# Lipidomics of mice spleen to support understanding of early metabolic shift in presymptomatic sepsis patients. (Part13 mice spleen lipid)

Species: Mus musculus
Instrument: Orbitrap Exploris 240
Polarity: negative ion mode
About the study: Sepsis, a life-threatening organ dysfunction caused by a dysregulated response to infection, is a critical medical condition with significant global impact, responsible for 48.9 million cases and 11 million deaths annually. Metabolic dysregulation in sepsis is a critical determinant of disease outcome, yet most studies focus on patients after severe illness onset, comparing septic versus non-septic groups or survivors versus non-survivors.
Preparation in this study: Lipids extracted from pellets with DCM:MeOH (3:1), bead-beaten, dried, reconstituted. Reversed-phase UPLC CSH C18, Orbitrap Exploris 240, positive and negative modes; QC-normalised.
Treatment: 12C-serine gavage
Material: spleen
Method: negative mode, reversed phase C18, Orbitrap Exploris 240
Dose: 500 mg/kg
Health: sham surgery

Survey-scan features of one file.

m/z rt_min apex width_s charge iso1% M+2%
831.113 4.42 7.1e5 9 1 74 64
860.066 4.42 4.0e5 9 1 84 59
797.126 4.42 2.4e5 9 - - -
837.489 4.42 1.7e5 5 1 38 -
888.011 4.42 1.6e5 10 1 74 64
791.143 4.42 1.2e5 8 - - -
202.079 4.43 8.3e5 10 1 15 -
875.142 4.43 4.2e5 10 1 65 75
203.087 4.43 2.2e5 10 - - -
739.011 4.43 1.2e5 5 - - -
818.970 4.43 9.8e4 5 1 57 -
780.045 4.44 4.3e5 5 1 48 46
1189.250 4.44 2.3e5 3 - - -
683.135 4.44 1.9e5 5 1 58 33
722.049 4.44 1.8e5 5 1 73 62
772.026 4.44 1.7e5 5 - - -
1187.252 4.44 1.5e5 3 - - -
1097.202 4.44 1.4e5 3 - - -
773.026 4.44 1.4e5 4 - - -
824.145 4.44 1.3e5 9 1 71 73
746.026 4.44 1.3e5 4 - - -
729.025 4.44 1.2e5 5 1 53 65
788.074 4.45 6.8e5 4 1 65 76
824.004 4.45 4.6e5 5 1 70 89
813.974 4.45 4.4e5 5 1 56 106
639.127 4.45 4.0e5 4 1 64 48
593.122 4.45 3.6e5 4 - - -
761.996 4.45 3.0e5 5 1 49 -
769.148 4.45 2.8e5 4 1 68 47
594.123 4.45 2.4e5 4 - - -
786.998 4.45 2.3e5 5 - - -
798.101 4.45 2.1e5 5 1 79 -
778.049 4.45 2.0e5 5 - - -
1188.252 4.45 2.0e5 3 - - -
788.001 4.45 1.9e5 5 - - -
595.122 4.45 1.9e5 3 - - -
1098.201 4.45 1.6e5 3 1 102 84
834.033 4.45 1.6e5 5 1 59 58
718.995 4.45 1.6e5 5 1 51 95
866.050 4.45 1.4e5 4 1 55 56
778.967 4.45 1.4e5 5 1 42 -
776.972 4.45 1.2e5 5 1 54 -
801.049 4.45 1.2e5 5 1 67 52
771.108 4.45 1.1e5 5 1 75 -
823.083 4.45 1.1e5 4 - - -
695.130 4.46 4.3e5 5 1 49 31
779.046 4.46 2.0e5 5 - - -
805.077 4.46 1.8e5 4 1 62 49
953.121 4.46 1.5e5 5 - - -
955.121 4.46 1.5e5 5 1 57 -
905.519 4.46 1.4e5 5 1 53 -
704.026 4.47 2.6e5 5 1 53 105
788.998 4.47 1.8e5 5 1 49 40
714.054 4.47 1.8e5 5 1 61 76
954.122 4.47 1.5e5 4 - - -
618.477 4.48 1.1e5 5 1 45 -
346.177 4.50 2.2e5 5 1 22 -
843.517 4.57 1.5e5 5 1 50 -
789.144 4.57 1.0e5 4 1 73 60
819.518 4.58 1.1e5 5 1 53 -
204.974 4.60 9.9e4 17 - - -
830.497 4.61 1.2e5 5 1 45 21
848.058 4.62 2.5e5 6 1 78 87
829.134 4.62 1.9e5 7 1 78 61
209.834 4.62 1.6e5 39 - - -
725.121 4.62 1.2e5 7 1 54 36
744.047 4.62 1.1e5 7 - - -
519.103 4.62 1.1e5 7 1 34 25
219.845 4.64 6.5e5 55 - - -
858.087 4.64 2.1e5 6 1 81 62
255.822 4.64 2.0e5 40 - - -
303.939 4.66 1.2e5 15 - - -
869.533 4.67 3.5e5 5 1 56 18
261.892 4.67 1.7e5 40 - - -
881.517 4.67 1.7e5 5 1 41 -
341.049 4.69 2.3e5 40 - - -
905.062 4.72 5.7e5 11 - - -
918.170 4.72 2.8e5 8 - - -
226.966 4.72 1.2e5 3 - - -
203.074 4.74 5.2e5 5 - - -
871.184 4.74 3.8e5 7 - - -
898.080 4.74 3.7e5 8 - - -
795.517 4.74 3.3e5 6 1 51 -
201.071 4.74 3.0e5 5 - - -
945.067 4.74 3.0e5 9 - - -
941.146 4.74 3.0e5 9 1 90 -
915.089 4.74 2.7e5 8 - - -
879.157 4.74 2.7e5 8 - - -
872.185 4.75 3.8e5 6 - - -
828.196 4.75 3.8e5 5 - - -
908.060 4.75 3.5e5 9 - - -
845.165 4.75 3.3e5 6 1 41 -
915.192 4.75 3.2e5 6 1 69 -
952.096 4.75 3.0e5 7 1 65 -
839.173 4.75 2.8e5 5 - - -
906.113 4.75 2.8e5 6 - - -
891.090 4.75 2.6e5 8 - - -
890.090 4.75 2.0e5 9 - - -
848.161 4.75 1.9e5 7 - - -
227.496 4.75 1.9e5 6 - - -
